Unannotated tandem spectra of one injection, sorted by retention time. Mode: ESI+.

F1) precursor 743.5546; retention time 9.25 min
* 81.0278 211
* 115.1112 634
* 173.1531 888
* 174.1600 211
* 185.1341 277
* 214.1532 1000
* 231.1998 304
* 243.1761 429
* 272.1985 214
* 289.2362 142
* 311.2293 139
* 330.2410 195
* 371.2349 152
* 429.2823 205
* 601.4321 135
* 740.4745 132
* 741.2762 168
* 741.4897 132

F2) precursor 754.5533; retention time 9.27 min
* 115.1116 1000
* 116.1134 404
* 117.0941 333
* 173.1360 412
* 173.1540 684
* 243.1726 570
* 260.1959 377
* 272.1974 377
* 307.6919 368
* 545.3621 377
* 669.4693 360
* 691.3572 377
* 721.6655 324
* 746.6343 342
* 751.5301 746
* 752.5024 597
* 752.6458 324
* 752.9903 482

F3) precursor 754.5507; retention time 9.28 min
* 115.0893 212
* 115.1118 312
* 147.0375 212
* 166.1299 223
* 173.1530 288
* 176.1386 235
* 233.1782 294
* 243.1809 247
* 283.1947 365
* 309.2766 365
* 667.7969 229
* 750.9968 241
* 751.1491 376
* 751.4883 329
* 752.0775 218
* 752.1841 223
* 753.0269 382
* 754.5464 1000

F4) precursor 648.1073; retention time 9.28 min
* 87.0626 134
* 117.0857 220
* 213.1310 124
* 229.1635 124
* 234.1719 163
* 267.1275 105
* 267.1687 163
* 280.0667 110
* 284.2756 167
* 383.2184 134
* 409.2890 177
* 413.9814 134
* 494.0443 144
* 495.8260 129
* 547.4422 110
* 645.4229 129
* 646.4415 340
* 648.1054 1000

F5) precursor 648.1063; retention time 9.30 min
* 117.0935 48
* 137.1106 62
* 197.0790 48
* 233.1143 56
* 238.1128 48
* 309.2698 43
* 380.2527 44
* 423.0663 43
* 604.4125 49
* 623.3690 54
* 628.7447 54
* 638.3262 49
* 644.4578 65
* 645.4271 51
* 645.7309 43
* 646.1087 48
* 646.4406 181
* 648.1045 1000

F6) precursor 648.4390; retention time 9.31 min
* 81.0672 74
* 95.0850 70
* 117.0893 110
* 175.1315 90
* 215.1442 117
* 232.1221 70
* 233.1669 74
* 248.1654 68
* 293.7017 70
* 310.2506 77
* 351.2232 65
* 382.4371 70
* 573.7299 70
* 626.2519 74
* 645.4588 122
* 645.5164 140
* 646.4507 178
* 648.4406 1000

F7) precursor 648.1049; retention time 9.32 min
* 175.1251 42
* 186.1240 82
* 233.1769 46
* 244.1604 58
* 264.2551 42
* 331.7338 43
* 499.6891 45
* 574.5535 56
* 589.6733 52
* 626.0535 45
* 632.3599 43
* 632.4249 51
* 644.4431 104
* 645.3337 48
* 645.4617 68
* 645.5022 43
* 646.4493 137
* 648.1090 1000

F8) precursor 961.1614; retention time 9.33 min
* 731.4144 67
* 756.5150 67
* 757.5275 96
* 761.5671 65
* 830.5643 65
* 870.3917 65
* 873.5977 129
* 875.5635 94
* 901.5880 65
* 952.1696 73
* 957.6661 91
* 958.0011 194
* 958.1735 78
* 958.3402 73
* 958.6698 87
* 959.3019 102
* 959.6503 192
* 961.1628 1000

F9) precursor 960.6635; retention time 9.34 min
* 175.1342 67
* 203.0861 58
* 309.2957 71
* 524.3760 69
* 596.3070 81
* 611.8973 58
* 679.8284 58
* 702.9056 94
* 760.4943 60
* 806.1124 58
* 861.2742 58
* 873.1380 71
* 874.0391 64
* 882.5527 64
* 957.6593 162
* 958.1179 71
* 959.0231 75
* 960.6647 1000

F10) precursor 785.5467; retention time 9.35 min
* 137.1047 148
* 173.1558 148
* 213.1131 115
* 283.2514 122
* 312.3036 122
* 359.2646 118
* 417.2196 112
* 756.5198 155
* 781.5170 391
* 782.0225 619
* 782.2953 151
* 782.5401 253
* 782.7805 128
* 783.0429 326
* 783.4142 125
* 783.5530 257
* 784.0370 109
* 785.5375 1000

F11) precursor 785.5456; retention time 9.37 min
* 133.0796 90
* 195.0912 96
* 283.2505 93
* 416.2683 139
* 735.1155 96
* 781.5063 349
* 781.5496 178
* 781.9532 102
* 782.0308 247
* 782.2812 163
* 782.5173 334
* 782.7894 133
* 782.8483 93
* 783.0327 292
* 783.5488 139
* 783.5797 160
* 784.0422 169
* 785.5453 1000

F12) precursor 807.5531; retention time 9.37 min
* 85.1027 91
* 117.0885 94
* 283.1690 88
* 311.2953 155
* 328.0430 108
* 419.2643 88
* 506.3609 94
* 641.8934 88
* 668.9688 101
* 720.4955 104
* 756.4707 88
* 803.5322 115
* 803.6099 88
* 804.0378 145
* 804.5374 151
* 805.0623 135
* 805.5596 293
* 807.5433 1000
